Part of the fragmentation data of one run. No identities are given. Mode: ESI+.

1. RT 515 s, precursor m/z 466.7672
m/z 169.0735, 63 | 214.9181, 84 | 223.1335, 69 | 250.8207, 65 | 263.9491, 84 | 301.2098, 69 | 331.1833, 65 | 343.1782, 65 | 349.2276, 69 | 374.0653, 72 | 448.3809, 66 | 464.7878, 72 | 465.1997, 68 | 466.7646, 100

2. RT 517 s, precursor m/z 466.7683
m/z 107.9685, 75 | 113.1441, 96 | 130.0595, 77 | 133.1019, 100 | 158.9581, 73 | 211.1108, 94 | 228.0464, 81 | 265.9536, 81 | 288.9161, 79 | 319.8682, 75 | 355.1570, 88 | 357.1509, 94 | 424.8385, 85 | 464.7788, 75

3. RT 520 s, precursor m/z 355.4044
m/z 138.9964, 66 | 156.8876, 73 | 158.9580, 80 | 220.2093, 69 | 250.9432, 70 | 273.0942, 66 | 286.1460, 75 | 304.8810, 66 | 317.2011, 97 | 321.0863, 75 | 326.3740, 94 | 331.3044, 100 | 338.3368, 73 | 353.3629, 66

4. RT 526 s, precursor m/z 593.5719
m/z 220.9396, 25 | 305.9108, 28 | 380.8614, 29 | 449.2456, 26 | 459.1983, 27 | 460.2170, 45 | 461.2306, 30 | 474.2473, 36 | 505.2326, 51 | 507.2307, 29 | 533.2524, 100 | 534.2639, 73 | 548.9464, 30 | 589.4085, 33

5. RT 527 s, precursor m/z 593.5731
m/z 445.2087, 12 | 447.2152, 19 | 459.2168, 16 | 460.2227, 22 | 461.2282, 26 | 462.2373, 15 | 492.2524, 13 | 505.2178, 21 | 506.2244, 15 | 533.2543, 100 | 534.2549, 41 | 535.2631, 12 | 565.2800, 14 | 591.2578, 9

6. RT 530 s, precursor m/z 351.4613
m/z 125.1331, 46 | 129.1037, 44 | 171.1342, 39 | 186.1158, 40 | 241.2211, 37 | 259.1319, 42 | 261.8906, 42 | 275.2722, 70 | 311.2907, 48 | 315.1211, 46 | 315.1564, 39 | 324.1458, 46 | 333.2753, 100 | 349.1756, 56

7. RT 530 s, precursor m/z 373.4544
m/z 173.9383, 67 | 246.8595, 85 | 247.9424, 100 | 265.1432, 67 | 268.2627, 100 | 270.3113, 85 | 293.1116, 73 | 300.9300, 92 | 304.8639, 87 | 331.0242, 75 | 371.1546, 75 | 371.2638, 81

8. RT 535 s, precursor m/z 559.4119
m/z 237.1276, 6 | 267.0780, 5 | 273.0849, 5 | 275.1900, 5 | 301.2103, 100 | 301.2722, 6 | 302.2130, 21 | 303.2306, 5 | 358.0621, 4 | 371.2347, 4 | 424.7982, 4 | 499.3656, 6 | 533.6380, 6 | 544.3922, 5

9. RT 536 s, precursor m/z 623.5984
m/z 279.2381, 40 | 461.2042, 39 | 485.2301, 40 | 503.2402, 45 | 531.2411, 58 | 532.2335, 100 | 549.2451, 53 | 550.2537, 79 | 551.2573, 56 | 553.2404, 40 | 559.2308, 47 | 591.2631, 48 | 606.2717, 41 | 621.4230, 50

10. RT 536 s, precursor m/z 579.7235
m/z 178.9866, 2 | 239.1858, 3 | 249.0810, 2 | 249.1470, 3 | 301.2095, 100 | 302.2133, 19 | 303.2156, 4 | 320.2066, 3 | 342.2398, 2 | 369.6757, 2 | 431.0830, 2 | 526.4135, 3 | 553.2668, 2 | 573.4842, 2

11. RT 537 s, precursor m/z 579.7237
m/z 107.9996, 2 | 207.1344, 4 | 215.1194, 2 | 272.0564, 2 | 301.2100, 100 | 302.2118, 31 | 303.1709, 2 | 303.2153, 5 | 310.3217, 2 | 319.2313, 2 | 323.1543, 2 | 506.3748, 2 | 536.3066, 2 | 576.3483, 3

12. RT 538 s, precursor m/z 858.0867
m/z 226.9421, 5 | 301.2109, 100 | 302.2145, 21 | 319.2211, 6 | 395.0833, 5 | 398.1424, 5 | 401.3409, 5 | 575.3726, 5 | 580.4276, 6 | 582.1891, 5 | 601.3611, 5 | 656.3239, 5 | 673.2482, 5 | 822.6250, 7

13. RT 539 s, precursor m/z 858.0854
m/z 260.0104, 8 | 297.0767, 9 | 301.2103, 100 | 302.2107, 19 | 321.2864, 9 | 325.2144, 7 | 349.2202, 9 | 426.1112, 8 | 433.2838, 8 | 445.2690, 8 | 478.0505, 8 | 530.1638, 9 | 534.2491, 8 | 655.3254, 9

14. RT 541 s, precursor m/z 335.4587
m/z 157.0125, 31 | 163.0431, 29 | 255.0897, 31 | 257.2475, 39 | 265.9637, 30 | 285.2239, 47 | 294.2306, 78 | 295.1909, 100 | 303.2325, 46 | 313.2009, 38 | 331.2157, 94 | 333.1640, 46 | 333.1946, 34 | 333.2783, 31

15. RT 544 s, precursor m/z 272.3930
m/z 92.0276, 73 | 139.9858, 57 | 140.1059, 94 | 150.8851, 54 | 156.8902, 58 | 203.0311, 68 | 215.1805, 75 | 221.0310, 54 | 229.2158, 100 | 247.9034, 57 | 255.1911, 58 | 270.1593, 56 | 270.2789, 75 | 270.3121, 53

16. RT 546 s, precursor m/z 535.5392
m/z 213.2177, 47 | 252.1362, 54 | 253.0216, 45 | 279.2232, 45 | 296.0724, 42 | 370.0542, 46 | 433.2139, 100 | 436.2600, 47 | 453.9681, 43 | 474.5413, 48 | 493.0708, 46 | 507.2730, 63 | 508.2827, 47 | 533.8110, 45

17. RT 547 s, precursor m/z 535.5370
m/z 209.1150, 38 | 354.1904, 42 | 388.8435, 49 | 390.2337, 38 | 406.2252, 39 | 425.9755, 42 | 435.2511, 100 | 436.2708, 39 | 463.2790, 50 | 506.2354, 47 | 510.2822, 39 | 532.3586, 54 | 533.2436, 43 | 533.3983, 74

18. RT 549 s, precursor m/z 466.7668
m/z 62.9653, 92 | 199.1489, 86 | 214.2469, 88 | 243.2868, 82 | 314.9129, 88 | 354.2767, 82 | 393.8189, 96 | 396.1719, 86 | 401.2335, 92 | 403.0091, 100 | 425.2163, 84 | 447.1478, 90 | 464.2133, 80 | 465.1612, 78

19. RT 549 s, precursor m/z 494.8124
m/z 84.9302, 100 | 158.9658, 78 | 226.9481, 94 | 270.3129, 76 | 288.9169, 76 | 294.9406, 80 | 317.1733, 88 | 326.1157, 78 | 341.2569, 96 | 386.1528, 82 | 395.2338, 75 | 431.9678, 82 | 457.2092, 80 | 470.3122, 80

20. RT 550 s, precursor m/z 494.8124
m/z 98.9841, 42 | 115.1104, 34 | 158.9619, 45 | 221.0668, 34 | 226.9503, 75 | 288.9224, 53 | 294.9508, 34 | 333.8506, 34 | 353.2177, 36 | 420.8701, 35 | 421.7441, 33 | 471.7978, 45 | 473.1385, 35 | 492.5560, 100

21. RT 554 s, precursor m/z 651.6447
m/z 226.9528, 16 | 460.6828, 10 | 461.2320, 11 | 545.2458, 12 | 561.2845, 62 | 562.2879, 57 | 574.2846, 13 | 589.2772, 100 | 589.3885, 14 | 590.2800, 80 | 591.2952, 17 | 592.2892, 18 | 601.2741, 17 | 633.2968, 11

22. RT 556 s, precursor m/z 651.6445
m/z 226.9499, 30 | 487.2100, 12 | 491.2405, 21 | 515.2405, 13 | 561.2825, 47 | 562.2871, 48 | 563.2646, 15 | 563.2808, 12 | 589.2783, 100 | 590.2829, 60 | 591.2903, 48 | 601.2854, 14 | 602.2851, 16 | 618.3096, 12

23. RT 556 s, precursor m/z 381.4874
m/z 109.1006, 100 | 110.1021, 36 | 110.1168, 22 | 146.1109, 26 | 225.1200, 27 | 247.0749, 25 | 295.1982, 62 | 299.1855, 25 | 301.2045, 35 | 303.9747, 25 | 313.2036, 53 | 331.2169, 50 | 365.3457, 23 | 379.2119, 36

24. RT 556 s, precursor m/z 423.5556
m/z 216.0393, 48 | 249.2533, 40 | 252.1170, 43 | 253.2113, 41 | 288.9192, 44 | 295.1898, 100 | 296.1982, 54 | 313.1956, 41 | 314.2030, 39 | 341.1937, 44 | 357.1619, 44 | 359.2255, 41 | 385.1743, 43 | 421.2040, 40

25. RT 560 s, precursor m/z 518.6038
m/z 56.0206, 35 | 159.9885, 41 | 222.0680, 38 | 255.2075, 35 | 263.1353, 38 | 265.1662, 42 | 276.0814, 100 | 360.6912, 37 | 415.3574, 36 | 434.1253, 45 | 435.2288, 35 | 515.3523, 58 | 516.3958, 43 | 516.8254, 37

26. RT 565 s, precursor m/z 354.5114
m/z 113.0743, 36 | 158.9607, 36 | 226.1366, 40 | 251.2904, 36 | 269.1039, 39 | 277.1805, 50 | 288.9183, 100 | 290.1454, 44 | 295.3028, 36 | 309.1977, 36 | 312.3202, 36 | 315.2166, 45 | 331.1873, 37 | 352.1765, 55

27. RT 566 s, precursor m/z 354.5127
m/z 151.1466, 43 | 152.1512, 39 | 190.0011, 38 | 237.1894, 40 | 265.1137, 38 | 268.2976, 45 | 288.9205, 100 | 312.3278, 60 | 313.2832, 55 | 322.7570, 37 | 331.2981, 43 | 332.3502, 45 | 334.1772, 44 | 341.7895, 41

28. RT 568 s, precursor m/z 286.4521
m/z 91.0529, 28 | 107.0833, 30 | 144.1024, 30 | 161.1303, 27 | 194.0820, 30 | 200.1241, 35 | 202.8695, 31 | 220.9350, 56 | 253.1830, 34 | 269.2932, 36 | 273.1896, 44 | 277.8729, 38 | 284.2441, 39 | 284.2903, 100

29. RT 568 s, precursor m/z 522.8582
m/z 157.9862, 54 | 184.8907, 41 | 185.1262, 49 | 208.1004, 49 | 221.1138, 39 | 236.0142, 44 | 270.3181, 62 | 285.0464, 57 | 388.8539, 100 | 464.5214, 47 | 473.1768, 48 | 479.5389, 46 | 489.3355, 40 | 521.2078, 81

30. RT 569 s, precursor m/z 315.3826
m/z 149.0649, 33 | 185.1534, 39 | 187.0916, 47 | 230.8827, 41 | 236.2468, 29 | 253.2655, 32 | 254.2576, 28 | 256.2604, 34 | 257.1530, 29 | 268.9115, 34 | 271.2521, 31 | 272.2662, 100 | 296.3019, 33 | 313.2256, 42

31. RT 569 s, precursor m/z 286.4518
m/z 141.1631, 47 | 150.0504, 40 | 189.1000, 42 | 210.8796, 37 | 220.9339, 27 | 245.1524, 46 | 263.1511, 47 | 268.3083, 36 | 284.2410, 40 | 284.2937, 100 | 284.3271, 45

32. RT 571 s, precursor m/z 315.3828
m/z 124.1179, 93 | 169.1151, 54 | 184.8854, 58 | 208.1665, 53 | 232.8885, 53 | 245.8039, 63 | 252.8951, 95 | 269.9141, 71 | 271.2659, 53 | 272.2633, 100 | 276.9087, 80 | 295.2790, 71 | 313.1665, 70 | 313.2166, 72

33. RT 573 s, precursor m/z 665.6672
m/z 226.9500, 16 | 362.9279, 13 | 561.2831, 80 | 562.2880, 26 | 563.2999, 16 | 575.2905, 16 | 589.2798, 100 | 590.2842, 35 | 591.2921, 61 | 592.3019, 32 | 593.3003, 12 | 601.2898, 41 | 602.2781, 17 | 663.4647, 13

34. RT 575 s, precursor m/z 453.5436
m/z 154.9896, 36 | 165.0207, 33 | 172.1142, 34 | 261.0242, 49 | 320.8635, 100 | 324.7877, 35 | 325.1571, 35 | 333.0474, 48 | 385.1790, 55 | 385.2296, 48 | 386.1646, 42 | 418.6973, 32 | 436.5164, 38 | 450.9498, 34

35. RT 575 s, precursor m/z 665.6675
m/z 461.2329, 16 | 515.2533, 11 | 548.0468, 10 | 561.2843, 82 | 562.2860, 36 | 574.2845, 10 | 589.2809, 100 | 590.2819, 54 | 591.2907, 28 | 592.2999, 16 | 601.2778, 24 | 604.2892, 12 | 663.4127, 11 | 663.4930, 9

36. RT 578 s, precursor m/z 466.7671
m/z 158.9608, 68 | 181.0906, 72 | 213.9975, 62 | 214.2508, 80 | 242.2816, 100 | 332.9478, 61 | 352.7954, 63 | 381.1761, 58 | 386.2430, 74 | 399.1797, 84 | 430.2906, 57 | 448.4192, 66 | 454.0876, 72 | 465.2227, 58

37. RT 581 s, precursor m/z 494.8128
m/z 166.1418, 34 | 213.0753, 35 | 221.1404, 37 | 226.9512, 100 | 242.2774, 78 | 243.2820, 38 | 270.3226, 50 | 293.9943, 37 | 359.1541, 33 | 362.9254, 50 | 368.1313, 39 | 483.8666, 35 | 489.4191, 39 | 492.5516, 48

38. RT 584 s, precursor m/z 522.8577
m/z 135.1182, 84 | 172.9087, 88 | 216.0807, 98 | 226.9480, 92 | 232.1242, 80 | 268.3052, 78 | 271.3252, 100 | 284.8185, 78 | 292.8973, 96 | 320.8583, 88 | 374.9549, 88 | 385.1760, 88 | 388.8712, 80 | 503.2815, 84

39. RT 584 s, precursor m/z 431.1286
m/z 90.9790, 10 | 125.1287, 11 | 129.0631, 9 | 137.0750, 10 | 190.1414, 12 | 195.0704, 9 | 226.9492, 100 | 233.9527, 7 | 237.0490, 8 | 311.3112, 10 | 353.1504, 9 | 376.1618, 7 | 428.7276, 13 | 429.3128, 10

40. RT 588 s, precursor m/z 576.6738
m/z 177.1598, 82 | 210.1204, 62 | 226.9481, 83 | 232.1240, 61 | 314.2457, 57 | 376.0650, 66 | 434.0874, 55 | 494.2691, 55 | 499.3516, 67 | 549.2758, 66 | 573.8318, 67 | 573.9080, 57 | 574.1417, 58 | 574.3926, 100

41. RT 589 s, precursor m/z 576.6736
m/z 328.8879, 65 | 336.2539, 68 | 346.7848, 71 | 349.1454, 71 | 369.8781, 71 | 420.3105, 69 | 437.9969, 68 | 442.8641, 100 | 460.1574, 69 | 539.2916, 75 | 561.2088, 72 | 565.3976, 78 | 568.7286, 97 | 573.4503, 65

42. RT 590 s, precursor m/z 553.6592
m/z 65.9217, 50 | 133.0837, 41 | 135.0559, 38 | 226.9498, 40 | 243.1753, 79 | 349.8975, 35 | 428.2830, 56 | 462.0768, 48 | 506.5768, 41 | 509.9996, 36 | 518.4280, 37 | 550.6277, 100 | 551.3387, 82 | 551.8912, 66

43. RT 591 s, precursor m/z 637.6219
m/z 430.9127, 13 | 476.2224, 12 | 503.2451, 13 | 531.2379, 13 | 545.2547, 20 | 549.2851, 14 | 559.2698, 100 | 560.2726, 45 | 561.2739, 22 | 578.2871, 11 | 587.2653, 25 | 588.2663, 12 | 619.2903, 50 | 620.2910, 30

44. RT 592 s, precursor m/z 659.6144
m/z 242.1492, 50 | 243.1751, 44 | 316.1075, 44 | 319.2212, 42 | 521.1949, 43 | 538.2242, 68 | 554.1660, 45 | 599.2570, 100 | 600.2592, 51 | 601.2715, 41 | 624.1801, 46 | 631.2841, 45 | 642.2715, 56 | 657.3664, 59

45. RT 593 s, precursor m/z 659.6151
m/z 252.8762, 52 | 320.2421, 37 | 351.2419, 39 | 537.2314, 100 | 541.2253, 42 | 583.2632, 55 | 585.2424, 39 | 599.2582, 58 | 600.2719, 56 | 609.2400, 39 | 627.2614, 67 | 628.2580, 51 | 641.2737, 88 | 642.2813, 44

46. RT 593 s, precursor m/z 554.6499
m/z 194.0322, 63 | 263.1640, 47 | 281.9176, 60 | 355.2546, 47 | 358.7773, 58 | 417.7569, 47 | 485.7771, 47 | 489.1158, 47 | 489.2962, 48 | 518.8441, 56 | 545.4039, 59 | 551.3214, 49 | 551.9125, 100 | 552.3562, 69

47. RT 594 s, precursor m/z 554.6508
m/z 178.1144, 69 | 195.0951, 72 | 232.1480, 67 | 243.9387, 62 | 286.9059, 83 | 300.9642, 56 | 389.1413, 67 | 407.2296, 71 | 420.9037, 65 | 485.3383, 79 | 506.1952, 71 | 546.7147, 61 | 551.3485, 100 | 552.7000, 69

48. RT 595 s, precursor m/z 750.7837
m/z 226.9514, 10 | 276.8787, 6 | 340.7970, 6 | 539.3563, 6 | 693.3494, 7 | 695.3513, 7 | 696.5546, 7 | 709.3818, 100 | 710.3779, 38 | 711.3796, 52 | 712.3789, 21 | 713.3853, 7 | 748.3047, 6 | 749.2412, 6

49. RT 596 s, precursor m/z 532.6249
m/z 166.0853, 47 | 226.9480, 100 | 308.8822, 52 | 340.0112, 54 | 347.1922, 47 | 362.8701, 48 | 395.2229, 57 | 433.2456, 50 | 453.1201, 52 | 517.3895, 54 | 521.3735, 57 | 529.3694, 48 | 529.8190, 61 | 530.3768, 76

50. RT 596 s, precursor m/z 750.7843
m/z 158.9604, 6 | 226.9454, 9 | 337.2431, 5 | 343.2291, 6 | 401.9383, 5 | 481.2611, 5 | 494.1754, 5 | 709.3785, 100 | 710.3820, 35 | 711.3793, 42 | 712.3865, 23 | 713.3839, 10 | 746.8567, 7 | 747.8295, 6

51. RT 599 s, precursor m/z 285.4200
m/z 95.0878, 37 | 103.0754, 60 | 117.0867, 37 | 125.0928, 77 | 135.1155, 72 | 173.1486, 68 | 177.1618, 100 | 178.1758, 40 | 201.1831, 63 | 209.1909, 60 | 217.0854, 37 | 243.2311, 75 | 265.2468, 48 | 283.2696, 39

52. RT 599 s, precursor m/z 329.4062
m/z 95.0858, 28 | 156.1809, 24 | 175.1477, 22 | 219.0980, 20 | 251.1581, 22 | 268.2718, 24 | 269.2709, 22 | 278.9491, 20 | 282.2388, 23 | 285.2720, 22 | 286.2802, 100 | 287.2874, 23 | 304.2947, 25 | 317.1202, 35

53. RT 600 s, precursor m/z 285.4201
m/z 91.0550, 37 | 97.0615, 39 | 101.0589, 45 | 103.0739, 100 | 115.0742, 37 | 149.1381, 45 | 163.1468, 65 | 167.1412, 38 | 185.1492, 36 | 201.1802, 51 | 215.1995, 49 | 219.1973, 55 | 229.2160, 68 | 268.1100, 45

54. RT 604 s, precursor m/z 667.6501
m/z 226.9486, 76 | 421.2358, 52 | 465.2246, 61 | 493.2537, 37 | 503.2422, 84 | 521.2854, 40 | 549.2909, 55 | 550.2906, 43 | 551.2722, 41 | 566.2855, 100 | 567.2951, 68 | 575.2633, 39 | 593.2797, 59 | 594.3126, 41

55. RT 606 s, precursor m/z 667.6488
m/z 422.2448, 39 | 465.2281, 60 | 503.2414, 30 | 504.2474, 28 | 522.2969, 35 | 549.2852, 65 | 550.2900, 27 | 566.2876, 100 | 567.2891, 40 | 575.2681, 35 | 593.2781, 24 | 594.2809, 39 | 594.3188, 40 | 649.3021, 44

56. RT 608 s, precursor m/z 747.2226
m/z 117.0870, 4 | 200.9504, 5 | 223.8861, 4 | 226.9482, 5 | 357.1437, 4 | 397.1347, 4 | 441.3309, 4 | 494.5658, 5 | 693.3443, 11 | 694.3778, 7 | 696.3297, 4 | 709.3799, 100 | 710.3824, 55 | 711.3771, 31

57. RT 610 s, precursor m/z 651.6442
m/z 422.2401, 11 | 503.2407, 21 | 504.2491, 15 | 549.2871, 30 | 550.2929, 15 | 559.2686, 100 | 560.2770, 31 | 561.2861, 19 | 578.2786, 14 | 579.2956, 12 | 587.2651, 23 | 588.2675, 18 | 605.2795, 16 | 633.3041, 33

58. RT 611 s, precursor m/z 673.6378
m/z 351.1491, 37 | 366.9913, 39 | 472.8011, 32 | 473.0175, 30 | 494.8670, 42 | 498.9031, 32 | 549.2775, 41 | 555.2346, 43 | 599.2595, 100 | 600.2729, 39 | 601.2719, 33 | 627.2542, 52 | 659.3660, 31 | 669.4595, 41

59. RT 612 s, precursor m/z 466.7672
m/z 129.9891, 55 | 158.9630, 64 | 182.8429, 62 | 214.2561, 50 | 242.2832, 100 | 265.9574, 62 | 306.0564, 58 | 341.7196, 54 | 369.1857, 64 | 369.7096, 89 | 431.8595, 57 | 440.8622, 53 | 447.7742, 62 | 464.2974, 62

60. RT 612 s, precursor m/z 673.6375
m/z 443.2217, 29 | 444.2192, 23 | 555.2282, 26 | 583.2626, 35 | 599.2607, 100 | 599.3226, 21 | 600.2640, 85 | 601.2689, 65 | 602.2769, 26 | 609.2384, 25 | 627.2594, 43 | 628.2542, 35 | 629.2610, 23 | 655.2841, 87

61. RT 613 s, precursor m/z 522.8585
m/z 158.9856, 43 | 183.1706, 40 | 184.8865, 65 | 203.1643, 41 | 239.1609, 53 | 252.8665, 38 | 253.9244, 49 | 270.3116, 100 | 295.1965, 45 | 298.3397, 43 | 388.8431, 85 | 453.1714, 40 | 475.3070, 39 | 520.5804, 56

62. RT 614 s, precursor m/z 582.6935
m/z 174.1455, 87 | 177.1597, 80 | 226.9498, 85 | 252.8792, 87 | 264.8871, 100 | 268.2885, 87 | 282.3252, 89 | 441.3638, 94 | 471.3866, 80 | 527.1710, 91 | 547.8599, 83 | 550.2750, 81 | 580.4120, 94 | 580.9315, 85

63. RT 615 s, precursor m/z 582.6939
m/z 131.0872, 55 | 151.0318, 50 | 226.9521, 56 | 228.9548, 56 | 296.3019, 56 | 306.9135, 51 | 367.3303, 52 | 427.7472, 53 | 443.8674, 52 | 447.9093, 75 | 516.1600, 51 | 558.1212, 64 | 572.4980, 59 | 579.3168, 100

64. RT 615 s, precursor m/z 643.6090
m/z 95.0605, 38 | 145.0619, 48 | 158.9631, 39 | 173.0733, 72 | 211.0443, 39 | 376.1499, 39 | 441.0464, 38 | 442.8608, 56 | 455.3090, 42 | 512.1760, 39 | 540.2581, 39 | 640.4103, 100 | 640.9429, 38 | 641.3117, 38

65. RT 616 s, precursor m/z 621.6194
m/z 447.2173, 7 | 459.2170, 6 | 460.2227, 14 | 461.2351, 11 | 462.2332, 8 | 473.2292, 7 | 505.2232, 6 | 533.2533, 9 | 534.2597, 7 | 561.2841, 100 | 562.2876, 31 | 563.2961, 9 | 592.2659, 6 | 593.2773, 12

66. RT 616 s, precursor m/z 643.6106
m/z 158.9720, 58 | 172.0906, 60 | 173.0787, 66 | 174.0801, 58 | 181.0450, 63 | 226.9588, 80 | 243.0945, 58 | 272.0302, 63 | 288.9164, 82 | 539.2405, 92 | 552.3734, 60 | 640.3957, 67 | 640.9418, 100 | 641.4079, 63

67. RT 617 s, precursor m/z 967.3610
m/z 205.0464, 7 | 226.9494, 33 | 261.2182, 8 | 473.9092, 9 | 493.1244, 8 | 494.4730, 8 | 494.5645, 100 | 495.2984, 26 | 495.5660, 32 | 496.2878, 11 | 496.5724, 13 | 643.2821, 21 | 892.7117, 8 | 964.7787, 8

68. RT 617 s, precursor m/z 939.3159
m/z 90.9885, 7 | 226.9468, 13 | 244.2716, 9 | 261.1313, 7 | 301.2271, 8 | 466.5334, 100 | 467.5387, 30 | 468.5355, 14 | 487.1203, 8 | 495.2873, 9 | 522.5949, 8 | 536.4359, 7 | 643.2921, 11 | 907.8579, 7

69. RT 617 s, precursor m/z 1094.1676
m/z 171.0507, 7 | 226.9425, 13 | 334.1705, 9 | 362.9222, 9 | 371.1616, 7 | 453.0449, 7 | 621.3061, 100 | 622.3142, 38 | 623.3063, 8 | 643.2806, 10 | 770.8437, 8 | 956.7672, 8 | 969.9214, 8 | 1063.7386, 7

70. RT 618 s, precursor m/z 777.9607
m/z 86.1225, 67 | 151.0759, 72 | 158.9623, 81 | 233.1771, 72 | 308.1488, 69 | 308.2641, 91 | 362.9200, 100 | 371.1767, 85 | 437.0857, 82 | 460.0553, 75 | 494.5538, 79 | 497.0866, 70 | 665.2691, 85 | 776.4195, 93

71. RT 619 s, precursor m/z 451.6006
m/z 201.8559, 49 | 226.9476, 64 | 324.2491, 64 | 329.2520, 54 | 377.8684, 50 | 382.8451, 48 | 383.1625, 45 | 384.3670, 61 | 385.1788, 45 | 404.7915, 47 | 413.2619, 100 | 419.2541, 54 | 435.3768, 48 | 449.7295, 48

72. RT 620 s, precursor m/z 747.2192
m/z 226.9445, 3 | 336.9142, 3 | 388.8544, 2 | 466.5290, 2 | 651.8596, 2 | 653.3195, 3 | 693.3472, 4 | 709.3791, 100 | 710.0156, 2 | 710.3826, 39 | 711.3785, 19 | 744.3683, 2

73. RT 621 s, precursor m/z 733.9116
m/z 226.9483, 100 | 228.9515, 35 | 261.1147, 38 | 265.9501, 32 | 295.9352, 29 | 330.3359, 38 | 420.9059, 43 | 430.9120, 76 | 488.7807, 31 | 494.5670, 39 | 582.4042, 30 | 601.1503, 43 | 645.5252, 31 | 732.3043, 31

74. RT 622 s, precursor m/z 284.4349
m/z 135.1155, 100 | 158.1162, 76 | 172.9816, 74 | 180.0661, 87 | 186.2079, 91 | 233.1617, 89 | 237.1864, 67 | 244.0785, 67 | 266.2878, 87 | 270.9414, 74

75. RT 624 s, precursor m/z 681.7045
m/z 226.9535, 68 | 341.2638, 31 | 514.8677, 30 | 521.2780, 30 | 566.2842, 34 | 580.2958, 35 | 593.2960, 78 | 594.3166, 61 | 595.3229, 45 | 596.3279, 60 | 607.3282, 100 | 608.3275, 56 | 609.3469, 31 | 636.3176, 41

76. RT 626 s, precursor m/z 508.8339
m/z 143.9760, 61 | 200.1946, 100 | 253.0787, 60 | 263.1285, 72 | 284.8048, 69 | 301.2890, 71 | 307.9043, 64 | 447.7998, 64 | 463.2531, 64 | 477.5457, 76 | 492.5638, 81 | 505.4393, 72 | 506.5600, 88 | 507.2920, 73

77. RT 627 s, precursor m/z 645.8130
m/z 158.9641, 38 | 226.9509, 35 | 243.9233, 29 | 304.2978, 33 | 317.1978, 27 | 333.2761, 34 | 347.1667, 30 | 371.1526, 25 | 577.3884, 26 | 601.3757, 25 | 642.4289, 24 | 643.2914, 43 | 644.2189, 44 | 644.2914, 100

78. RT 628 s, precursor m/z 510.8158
m/z 160.9866, 8 | 233.1711, 7 | 238.1469, 7 | 249.1407, 7 | 285.3022, 7 | 309.8873, 7 | 326.8922, 7 | 430.9220, 7 | 442.8663, 7 | 492.5519, 9 | 507.3470, 7 | 508.5818, 100 | 509.2670, 7 | 509.2985, 7

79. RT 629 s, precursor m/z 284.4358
m/z 183.7834, 77 | 192.8757, 75 | 252.2724, 100 | 266.2738, 59

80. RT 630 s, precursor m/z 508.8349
m/z 155.0788, 47 | 206.9026, 75 | 226.9474, 65 | 242.2762, 51 | 254.2875, 51 | 256.2638, 52 | 256.3084, 47 | 270.3167, 100 | 317.1734, 66 | 373.1540, 48 | 430.7075, 46 | 445.3867, 52 | 470.0492, 47 | 507.3218, 81

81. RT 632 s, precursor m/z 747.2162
m/z 653.3137, 3 | 693.3516, 3 | 709.3807, 100 | 710.3842, 31 | 711.3810, 19

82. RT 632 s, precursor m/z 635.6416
m/z 226.9501, 12 | 362.9274, 10 | 430.9131, 12 | 447.2156, 8 | 460.2250, 16 | 461.2320, 14 | 473.2292, 6 | 533.2499, 12 | 535.2692, 9 | 561.2854, 100 | 562.2875, 46 | 563.2978, 51 | 564.3010, 19 | 607.2935, 11

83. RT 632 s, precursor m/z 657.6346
m/z 158.9657, 32 | 216.9209, 30 | 226.9542, 56 | 252.8780, 40 | 320.8596, 36 | 447.2740, 32 | 515.1754, 33 | 515.2612, 31 | 524.8193, 49 | 538.2532, 67 | 539.2451, 52 | 585.2861, 100 | 586.2812, 54 | 589.4808, 31

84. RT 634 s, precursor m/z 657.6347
m/z 158.9631, 26 | 184.8887, 62 | 226.9477, 28 | 252.8769, 31 | 323.1255, 25 | 456.8288, 28 | 469.1960, 38 | 539.2435, 100 | 540.2424, 51 | 541.2268, 34 | 584.2625, 31 | 585.2834, 53 | 586.2892, 69 | 656.0941, 26

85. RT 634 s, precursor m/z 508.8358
m/z 223.9723, 56 | 226.9495, 60 | 254.2766, 60 | 259.1093, 71 | 261.0250, 56 | 282.3171, 100 | 284.3382, 58 | 380.4300, 65 | 401.6636, 61 | 439.0845, 58 | 439.1532, 57 | 440.0440, 56 | 443.0795, 58 | 507.3100, 78

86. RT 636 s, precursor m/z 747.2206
m/z 654.3141, 2 | 693.3441, 6 | 709.3799, 100 | 710.3831, 37 | 711.3805, 20

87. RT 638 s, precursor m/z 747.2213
m/z 693.3499, 5 | 694.3541, 2 | 709.3796, 100 | 710.3818, 29 | 711.3789, 21

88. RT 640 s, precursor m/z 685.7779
m/z 226.9494, 100 | 510.1861, 37 | 517.3892, 33 | 541.2220, 80 | 542.2238, 70 | 556.2368, 51 | 557.2499, 45 | 600.2757, 42 | 635.3202, 31 | 655.3026, 38 | 656.2973, 42 | 657.2994, 53 | 682.3245, 32 | 683.4376, 89

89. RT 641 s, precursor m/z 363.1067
m/z 90.9772, 7 | 134.9265, 6 | 158.1092, 8 | 158.9639, 55 | 181.0426, 6 | 226.9497, 100 | 227.9538, 6 | 228.9493, 6 | 263.1161, 8 | 322.9868, 7 | 360.1626, 6 | 360.3228, 6 | 360.3590, 7 | 361.2306, 7

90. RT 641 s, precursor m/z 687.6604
m/z 226.9506, 37 | 509.1973, 34 | 510.1981, 30 | 537.2296, 25 | 541.2274, 54 | 556.2399, 36 | 557.2493, 23 | 655.2862, 32 | 656.2977, 100 | 657.3054, 39 | 658.3060, 41 | 684.4267, 26 | 685.3512, 24 | 685.4362, 49

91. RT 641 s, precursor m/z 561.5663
m/z 158.9637, 18 | 434.2444, 29 | 435.2539, 100 | 447.2648, 21 | 448.2603, 23 | 461.2299, 55 | 463.2439, 18 | 507.2719, 21 | 508.2702, 23 | 533.2552, 22 | 534.2617, 44 | 535.2885, 66 | 535.3015, 72 | 536.3033, 24

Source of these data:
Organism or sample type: Cyanobacteria
Mass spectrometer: maXis
Preparation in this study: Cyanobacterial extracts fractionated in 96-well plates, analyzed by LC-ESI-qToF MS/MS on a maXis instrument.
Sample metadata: method: LC-ESI-qToF MS/MS, maXis
Data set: Cyanobacteria
